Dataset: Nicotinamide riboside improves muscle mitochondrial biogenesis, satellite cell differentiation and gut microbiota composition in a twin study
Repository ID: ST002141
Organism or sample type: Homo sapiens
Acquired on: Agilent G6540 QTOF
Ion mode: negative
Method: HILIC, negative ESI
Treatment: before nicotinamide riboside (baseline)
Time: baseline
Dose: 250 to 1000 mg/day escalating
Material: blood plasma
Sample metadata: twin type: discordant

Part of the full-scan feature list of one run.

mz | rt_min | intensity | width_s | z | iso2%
528.999 | 0.10 | 1.4e3 | 12 | - | -
450.998 | 0.11 | 1.5e3 | 7 | - | -
424.991 | 0.17 | 1.4e3 | 10 | - | -
450.991 | 0.24 | 1.3e3 | 7 | - | -
428.999 | 0.35 | 1.3e3 | 5 | - | -
1085.228 | 0.42 | 5.0e4 | 2 | 1 | 7
1149.240 | 0.42 | 3.9e4 | 3 | 1 | -
1213.253 | 0.42 | 3.5e4 | 3 | 1 | -
1277.265 | 0.42 | 2.8e4 | 3 | 1 | -
1341.277 | 0.42 | 2.4e4 | 3 | 1 | -
1405.289 | 0.42 | 1.8e4 | 2 | 1 | -
1469.303 | 0.42 | 1.4e4 | 2 | 1 | 15
1533.315 | 0.42 | 1.1e4 | 2 | 1 | -
1597.328 | 0.42 | 8.3e3 | 2 | 1 | -
1319.280 | 0.42 | 3.3e3 | 2 | - | -
1255.265 | 0.42 | 3.2e3 | 2 | - | -
1275.247 | 0.42 | 1.9e3 | 2 | - | -
1447.304 | 0.42 | 1.8e3 | 2 | - | -
1511.315 | 0.42 | 1.3e3 | 2 | - | -
701.154 | 0.43 | 1.6e5 | 2 | 1 | -
765.166 | 0.43 | 1.5e5 | 2 | 1 | 4
829.179 | 0.43 | 1.3e5 | 2 | 1 | 4
637.141 | 0.43 | 1.2e5 | 2 | 1 | -
893.191 | 0.43 | 9.6e4 | 2 | 1 | 4
957.203 | 0.43 | 7.5e4 | 2 | 1 | -
1021.215 | 0.43 | 5.7e4 | 2 | 1 | 7
573.129 | 0.43 | 5.5e4 | 2 | 1 | -
807.178 | 0.43 | 1.2e4 | 2 | 1 | -
871.191 | 0.43 | 1.1e4 | 2 | - | -
935.204 | 0.43 | 8.6e3 | 2 | - | -
793.195 | 0.43 | 7.5e3 | 2 | - | -
999.215 | 0.43 | 6.1e3 | 2 | - | -
763.148 | 0.43 | 5.3e3 | 2 | - | -
857.206 | 0.43 | 5.2e3 | 2 | - | -
955.186 | 0.43 | 4.9e3 | 2 | - | -
1063.229 | 0.43 | 4.9e3 | 2 | - | -
1019.199 | 0.43 | 4.1e3 | 2 | - | -
1127.241 | 0.43 | 4.0e3 | 2 | - | -
985.231 | 0.43 | 3.9e3 | 2 | - | -
1191.255 | 0.43 | 3.2e3 | 2 | - | -
